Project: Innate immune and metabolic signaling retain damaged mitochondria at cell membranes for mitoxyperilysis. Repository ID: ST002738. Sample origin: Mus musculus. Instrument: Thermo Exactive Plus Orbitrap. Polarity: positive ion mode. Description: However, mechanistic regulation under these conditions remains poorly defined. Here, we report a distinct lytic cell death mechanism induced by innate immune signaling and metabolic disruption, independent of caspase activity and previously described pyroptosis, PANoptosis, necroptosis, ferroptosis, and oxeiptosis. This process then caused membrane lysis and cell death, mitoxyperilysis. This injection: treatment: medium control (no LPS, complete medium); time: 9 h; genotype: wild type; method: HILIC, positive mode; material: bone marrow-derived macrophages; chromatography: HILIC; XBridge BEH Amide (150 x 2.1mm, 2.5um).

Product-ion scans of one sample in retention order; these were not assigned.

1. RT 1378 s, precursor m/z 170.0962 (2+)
68.050; 2,
70.065; 2,
92.049; 7,
93.057; 7,
109.076; 2,
111.092; 17,
124.087; 14,
170.096; 100

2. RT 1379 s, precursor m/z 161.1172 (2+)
72.081; 100,
84.081; 26,
87.044; 35,
91.622; 9,
105.070; 7,
133.065; 13,
144.102; 26

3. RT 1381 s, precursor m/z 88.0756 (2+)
56.050; 1,
60.045; 4,
70.065; 28,
71.049; 2,
72.998; 3,
88.076; 100,
91.623; 1

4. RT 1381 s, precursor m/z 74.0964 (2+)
56.050; 12,
57.034; 10,
74.096; 100,
91.622; 2

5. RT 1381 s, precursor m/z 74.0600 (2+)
56.050; 18,
57.034; 13,
74.060; 100

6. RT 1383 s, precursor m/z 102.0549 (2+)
56.050; 100,
57.070; 12,
58.074; 13,
60.045; 28,
60.081; 17,
74.060; 12,
84.044; 38,
84.081; 7,
85.065; 22,
102.055; 25

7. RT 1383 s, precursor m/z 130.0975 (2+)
60.056; 9,
70.065; 42,
71.049; 16,
84.044; 10,
84.081; 100,
88.076; 4,
89.060; 6,
112.087; 8,
130.097; 21

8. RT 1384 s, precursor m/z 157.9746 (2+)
57.935; 7,
93.956; 6,
98.975; 17,
112.087; 8,
116.972; 100,
116.986; 13,
131.995; 8,
134.959; 11,
134.996; 8,
152.969; 38

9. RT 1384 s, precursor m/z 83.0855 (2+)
55.055; 100,
83.086; 9

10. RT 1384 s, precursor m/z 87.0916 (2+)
59.049; 7,
59.061; 5,
69.034; 3,
70.065; 60,
87.092; 100

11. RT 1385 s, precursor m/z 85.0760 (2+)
57.070; 2,
58.065; 11,
61.552; 2,
63.317; 2,
65.039; 2,
66.966; 2,
67.054; 11,
68.050; 21,
73.090; 2,
85.076; 100

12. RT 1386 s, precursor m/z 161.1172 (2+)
57.070; 6,
72.081; 100,
84.081; 32,
87.044; 64,
105.070; 5,
119.086; 14,
119.968; 6,
133.065; 19,
144.102; 37

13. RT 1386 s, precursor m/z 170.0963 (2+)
68.050; 1,
70.065; 2,
92.049; 7,
93.057; 8,
109.076; 2,
111.092; 15,
124.087; 15,
170.097; 100

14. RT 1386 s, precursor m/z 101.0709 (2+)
53.003; 6,
55.055; 28,
56.050; 4,
57.070; 100,
59.049; 6,
59.061; 32,
60.045; 7,
101.071; 8

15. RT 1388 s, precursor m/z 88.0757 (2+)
60.045; 4,
70.065; 28,
71.049; 1,
72.998; 4,
88.076; 100

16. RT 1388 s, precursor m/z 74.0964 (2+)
56.050; 14,
57.034; 8,
74.096; 100

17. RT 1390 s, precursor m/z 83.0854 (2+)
55.055; 100,
56.050; 4,
83.085; 10

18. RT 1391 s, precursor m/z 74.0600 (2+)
56.050; 16,
57.034; 11,
74.060; 100

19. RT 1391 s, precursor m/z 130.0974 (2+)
60.056; 5,
70.065; 31,
71.049; 11,
84.044; 13,
84.081; 100,
86.006; 4,
89.060; 6,
112.087; 6,
130.097; 15

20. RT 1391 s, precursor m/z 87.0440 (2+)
59.049; 11,
59.061; 11,
69.033; 5,
70.065; 100,
87.044; 79

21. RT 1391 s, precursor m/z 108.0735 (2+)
80.049; 12,
81.045; 100,
90.063; 44,
91.622; 6,
93.057; 10,
97.684; 5,
110.409; 5,
112.073; 5,
120.373; 6,
122.235; 5

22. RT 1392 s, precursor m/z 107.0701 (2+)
63.044; 8,
89.060; 100,
107.070; 6

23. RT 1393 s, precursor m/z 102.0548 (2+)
56.050; 100,
57.070; 23,
58.074; 28,
60.045; 40,
60.081; 33,
74.060; 20,
84.044; 36,
84.081; 8,
85.065; 15,
102.055; 26

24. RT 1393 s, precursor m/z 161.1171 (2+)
72.081; 100,
84.081; 38,
87.044; 59,
105.070; 6,
118.968; 7,
119.019; 7,
119.968; 7,
133.065; 28,
133.101; 13,
144.102; 38

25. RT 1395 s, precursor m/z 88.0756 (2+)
60.045; 4,
70.065; 23,
71.049; 1,
72.998; 3,
88.076; 100

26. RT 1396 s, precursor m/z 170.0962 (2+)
59.061; 1,
70.065; 2,
92.049; 8,
93.057; 8,
109.076; 2,
111.092; 12,
124.087; 14,
170.097; 100

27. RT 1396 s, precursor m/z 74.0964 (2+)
56.050; 14,
57.034; 12,
74.096; 100

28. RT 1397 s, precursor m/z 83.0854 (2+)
55.055; 100,
83.085; 9

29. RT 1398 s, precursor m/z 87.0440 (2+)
59.049; 13,
59.061; 10,
69.034; 6,
70.065; 100,
87.044; 82

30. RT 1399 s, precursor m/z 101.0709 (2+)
53.003; 6,
55.055; 26,
57.070; 100,
59.049; 5,
59.061; 31,
60.045; 6,
101.071; 7

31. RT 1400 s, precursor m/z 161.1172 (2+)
57.070; 7,
72.081; 100,
84.081; 33,
87.044; 83,
105.070; 7,
119.019; 7,
119.086; 16,
133.065; 26,
133.101; 8,
144.102; 35

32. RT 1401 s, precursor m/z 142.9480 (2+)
55.055; 53,
83.086; 59,
97.065; 35,
97.101; 68,
109.101; 29,
119.019; 30,
124.938; 100,
125.096; 38,
125.107; 33,
142.948; 53

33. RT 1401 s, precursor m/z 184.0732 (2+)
60.081; 10,
86.096; 54,
125.000; 38,
125.107; 6,
184.073; 100

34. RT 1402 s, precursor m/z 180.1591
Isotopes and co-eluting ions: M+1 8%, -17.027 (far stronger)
62.016; 69,
89.060; 77,
109.107; 77,
112.070; 78,
120.081; 87,
138.085; 100,
148.076; 91

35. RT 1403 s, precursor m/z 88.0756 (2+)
56.050; 1,
60.045; 3,
70.065; 27,
71.049; 2,
71.068; 1,
72.998; 3,
88.076; 100

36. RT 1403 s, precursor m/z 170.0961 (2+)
59.061; 1,
68.050; 1,
70.065; 2,
92.049; 8,
93.057; 7,
109.076; 2,
111.092; 13,
124.087; 13,
170.096; 100

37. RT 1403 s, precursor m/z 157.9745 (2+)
57.935; 7,
93.956; 6,
98.975; 19,
116.972; 100,
116.986; 14,
131.995; 8,
134.959; 12,
134.996; 7,
152.969; 38,
175.985; 6

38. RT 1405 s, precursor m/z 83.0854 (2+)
55.055; 100,
56.050; 6,
83.086; 7

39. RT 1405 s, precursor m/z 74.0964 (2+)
56.050; 16,
57.034; 13,
74.096; 100

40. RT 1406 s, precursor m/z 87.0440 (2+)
59.049; 11,
59.061; 9,
70.065; 100,
87.044; 66

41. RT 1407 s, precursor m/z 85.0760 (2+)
57.070; 2,
58.065; 15,
65.039; 2,
67.054; 15,
68.050; 23,
70.124; 1,
71.187; 1,
85.076; 100,
92.214; 1,
99.740; 1

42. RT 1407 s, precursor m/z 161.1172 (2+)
57.070; 8,
72.081; 100,
84.081; 24,
87.044; 88,
105.070; 19,
119.086; 16,
119.968; 20,
133.065; 45,
133.101; 8,
144.102; 28

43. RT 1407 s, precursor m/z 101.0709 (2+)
53.003; 6,
55.055; 28,
56.050; 5,
57.070; 100,
59.049; 5,
59.061; 37,
60.045; 6,
101.071; 8

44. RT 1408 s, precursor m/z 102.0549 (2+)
56.050; 100,
57.070; 14,
58.074; 18,
59.061; 4,
60.045; 25,
60.081; 20,
74.060; 11,
84.044; 36,
85.065; 8,
102.055; 23

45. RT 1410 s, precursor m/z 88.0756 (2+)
56.050; 1,
60.045; 3,
70.065; 27,
71.049; 2,
71.068; 1,
72.998; 3,
88.076; 100

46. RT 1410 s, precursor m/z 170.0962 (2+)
70.065; 2,
92.049; 8,
93.057; 8,
109.076; 1,
111.092; 10,
124.006; 1,
124.087; 11,
170.096; 100

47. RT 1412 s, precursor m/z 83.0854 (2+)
55.055; 100,
56.050; 6,
83.086; 9

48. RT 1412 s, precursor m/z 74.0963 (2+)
56.050; 19,
57.034; 13,
74.096; 100

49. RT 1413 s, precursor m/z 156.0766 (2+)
58.065; 4,
70.958; 6,
95.060; 6,
110.071; 100,
111.984; 7,
132.958; 16,
150.969; 23,
156.077; 19

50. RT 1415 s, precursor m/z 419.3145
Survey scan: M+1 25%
57.070; 53,
71.086; 100,
85.101; 48,
149.023; 98

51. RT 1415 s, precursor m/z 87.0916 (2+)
59.049; 5,
59.061; 6,
70.065; 62,
87.092; 100

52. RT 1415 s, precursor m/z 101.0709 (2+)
53.003; 7,
55.055; 30,
56.050; 4,
57.070; 100,
59.049; 5,
59.061; 37,
60.045; 6,
101.071; 8

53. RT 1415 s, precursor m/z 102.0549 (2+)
56.050; 100,
57.070; 10,
58.073; 16,
59.061; 5,
60.045; 21,
60.081; 19,
74.060; 9,
84.044; 32,
85.065; 8,
102.055; 22

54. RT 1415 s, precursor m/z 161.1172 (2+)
57.070; 10,
72.081; 100,
84.081; 34,
87.044; 98,
105.070; 24,
119.019; 24,
119.086; 23,
119.968; 9,
133.065; 55,
144.102; 38

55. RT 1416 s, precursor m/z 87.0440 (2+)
59.049; 10,
59.061; 9,
70.065; 100,
87.044; 50

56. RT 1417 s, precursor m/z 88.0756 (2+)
60.045; 4,
70.065; 28,
71.049; 1,
71.069; 1,
72.998; 4,
88.076; 100

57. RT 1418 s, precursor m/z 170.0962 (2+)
70.065; 1,
92.049; 7,
93.057; 7,
109.076; 2,
111.092; 8,
124.087; 10,
170.097; 100

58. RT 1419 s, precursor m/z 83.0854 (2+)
55.055; 100,
56.050; 7,
83.086; 7

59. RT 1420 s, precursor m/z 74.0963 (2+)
56.050; 22,
57.034; 16,
74.096; 100

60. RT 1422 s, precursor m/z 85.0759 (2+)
55.055; 1,
57.034; 3,
57.070; 6,
58.065; 14,
67.054; 12,
68.050; 26,
81.474; 2,
85.076; 100,
91.623; 7,
103.512; 2

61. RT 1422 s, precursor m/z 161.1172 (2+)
72.081; 100,
84.081; 25,
87.044; 80,
105.070; 9,
119.019; 19,
119.085; 16,
119.968; 19,
133.065; 67,
133.101; 22,
144.102; 10

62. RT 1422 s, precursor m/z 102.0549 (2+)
56.050; 100,
57.070; 10,
58.074; 15,
60.045; 17,
60.081; 16,
74.060; 8,
84.044; 31,
85.065; 5,
102.055; 24

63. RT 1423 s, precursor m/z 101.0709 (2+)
53.003; 6,
55.055; 28,
56.050; 4,
57.070; 100,
59.049; 6,
59.061; 39,
60.045; 7,
101.071; 8

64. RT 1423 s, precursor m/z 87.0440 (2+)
59.049; 9,
59.061; 9,
70.065; 100,
87.044; 51

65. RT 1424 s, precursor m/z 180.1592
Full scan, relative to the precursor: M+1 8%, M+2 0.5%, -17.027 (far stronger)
133.045; 100

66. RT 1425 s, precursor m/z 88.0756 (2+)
56.050; 1,
60.045; 3,
70.065; 29,
71.069; 2,
72.998; 3,
88.076; 100

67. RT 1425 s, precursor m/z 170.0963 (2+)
70.065; 1,
92.049; 10,
93.057; 8,
109.076; 1,
111.092; 7,
124.087; 7,
170.096; 100

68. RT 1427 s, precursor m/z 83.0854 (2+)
55.055; 100,
56.050; 13,
83.085; 8

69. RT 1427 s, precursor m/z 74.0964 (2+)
56.050; 22,
57.034; 17,
74.096; 100,
91.622; 2

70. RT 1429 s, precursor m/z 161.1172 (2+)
72.081; 46,
84.081; 20,
87.044; 100,
105.070; 21,
119.019; 15,
119.086; 14,
119.967; 15,
133.065; 57,
133.101; 15,
144.102; 17

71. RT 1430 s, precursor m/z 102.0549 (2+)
56.050; 100,
57.070; 10,
58.074; 16,
60.045; 18,
60.081; 15,
74.060; 8,
84.044; 32,
85.065; 4,
102.055; 22

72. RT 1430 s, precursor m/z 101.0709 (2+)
53.003; 7,
55.055; 28,
56.050; 5,
57.070; 100,
59.049; 6,
59.061; 36,
60.045; 6,
101.071; 9

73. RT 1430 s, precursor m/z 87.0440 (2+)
59.049; 8,
59.061; 8,
70.065; 100,
87.044; 50

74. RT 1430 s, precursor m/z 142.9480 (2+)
55.055; 64,
69.070; 34,
83.085; 83,
97.065; 54,
97.076; 33,
97.101; 100,
109.101; 37,
119.019; 65,
124.937; 100,
142.948; 59

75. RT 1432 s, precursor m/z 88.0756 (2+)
60.045; 4,
70.065; 27,
71.049; 2,
71.068; 2,
72.998; 4,
88.076; 100

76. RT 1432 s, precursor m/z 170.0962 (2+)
92.049; 8,
93.057; 8,
109.076; 1,
111.092; 6,
124.087; 7,
170.096; 100

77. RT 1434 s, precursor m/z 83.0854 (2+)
55.055; 100,
56.050; 9,
83.085; 7

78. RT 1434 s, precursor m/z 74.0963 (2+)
56.050; 20,
57.034; 18,
74.096; 100

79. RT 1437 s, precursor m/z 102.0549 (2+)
56.050; 100,
57.070; 10,
58.074; 11,
60.045; 17,
60.081; 12,
74.060; 7,
84.044; 32,
102.055; 28

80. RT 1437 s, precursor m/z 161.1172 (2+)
72.081; 49,
87.044; 100,
91.622; 15,
105.070; 22,
119.019; 24,
119.086; 19,
119.968; 14,
133.065; 50,
133.101; 19,
144.102; 15

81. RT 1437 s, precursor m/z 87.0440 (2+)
59.049; 9,
59.061; 8,
70.065; 100,
87.044; 53

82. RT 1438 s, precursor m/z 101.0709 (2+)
53.003; 7,
55.055; 30,
56.050; 5,
57.070; 100,
59.049; 7,
59.061; 34,
60.045; 7,
101.071; 9

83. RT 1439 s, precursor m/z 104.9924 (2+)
61.029; 19,
77.039; 14,
79.054; 17,
79.816; 7,
80.452; 8,
87.044; 67,
92.115; 7,
95.049; 100,
116.931; 9,
118.149; 7

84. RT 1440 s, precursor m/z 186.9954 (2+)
67.054; 14,
83.085; 25,
88.022; 100,
98.984; 20,
109.101; 19,
140.995; 14,
145.101; 5

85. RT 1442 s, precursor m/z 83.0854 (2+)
53.039; 5,
55.055; 100,
56.050; 11,
83.085; 9

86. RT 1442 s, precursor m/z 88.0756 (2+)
56.050; 1,
60.045; 4,
70.065; 28,
71.049; 2,
72.998; 3,
88.076; 100

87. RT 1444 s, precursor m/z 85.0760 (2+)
56.050; 2,
57.034; 2,
57.070; 6,
57.146; 1,
58.065; 14,
67.054; 18,
68.050; 24,
85.076; 100,
94.242; 1,
99.023; 1

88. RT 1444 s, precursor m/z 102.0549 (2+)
56.050; 100,
57.070; 8,
58.074; 11,
60.045; 17,
60.081; 12,
74.060; 6,
84.044; 31,
102.055; 22

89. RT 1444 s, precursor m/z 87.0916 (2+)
59.049; 5,
59.061; 6,
70.065; 59,
87.092; 100

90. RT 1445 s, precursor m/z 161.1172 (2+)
57.070; 16,
72.081; 47,
84.081; 17,
87.044; 100,
105.070; 27,
119.019; 29,
119.086; 36,
133.065; 66,
133.101; 22,
144.102; 10

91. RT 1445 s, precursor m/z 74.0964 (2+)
56.050; 23,
57.034; 22,
74.096; 100

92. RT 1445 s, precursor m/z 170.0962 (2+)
70.065; 1,
92.049; 8,
93.057; 9,
109.076; 1,
111.092; 5,
124.087; 6,
170.096; 100

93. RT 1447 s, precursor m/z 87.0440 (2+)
59.049; 11,
59.061; 11,
70.065; 100,
87.044; 55

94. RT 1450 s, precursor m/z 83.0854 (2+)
55.055; 100,
56.050; 8,
83.085; 8

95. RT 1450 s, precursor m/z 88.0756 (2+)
56.050; 1,
60.045; 4,
70.065; 27,
71.049; 1,
71.068; 1,
72.998; 3,
88.076; 100

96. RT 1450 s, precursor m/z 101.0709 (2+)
53.003; 6,
55.055; 29,
56.050; 4,
57.070; 100,
59.049; 8,
59.061; 31,
60.045; 5,
101.071; 7

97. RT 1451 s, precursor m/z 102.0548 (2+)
56.050; 100,
57.070; 8,
58.074; 10,
60.045; 15,
60.081; 10,
74.060; 5,
84.044; 33,
102.055; 23

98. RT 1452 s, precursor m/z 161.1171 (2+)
72.081; 49,
84.081; 18,
87.044; 100,
105.070; 32,
119.019; 33,
119.086; 27,
119.967; 19,
133.065; 73,
133.101; 23,
144.102; 11

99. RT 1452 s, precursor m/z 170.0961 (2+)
92.049; 9,
93.057; 8,
109.076; 1,
111.092; 4,
124.087; 6,
153.070; 1,
170.096; 100

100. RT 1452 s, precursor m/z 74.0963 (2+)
56.050; 23,
57.034; 23,
74.096; 100,
91.623; 2
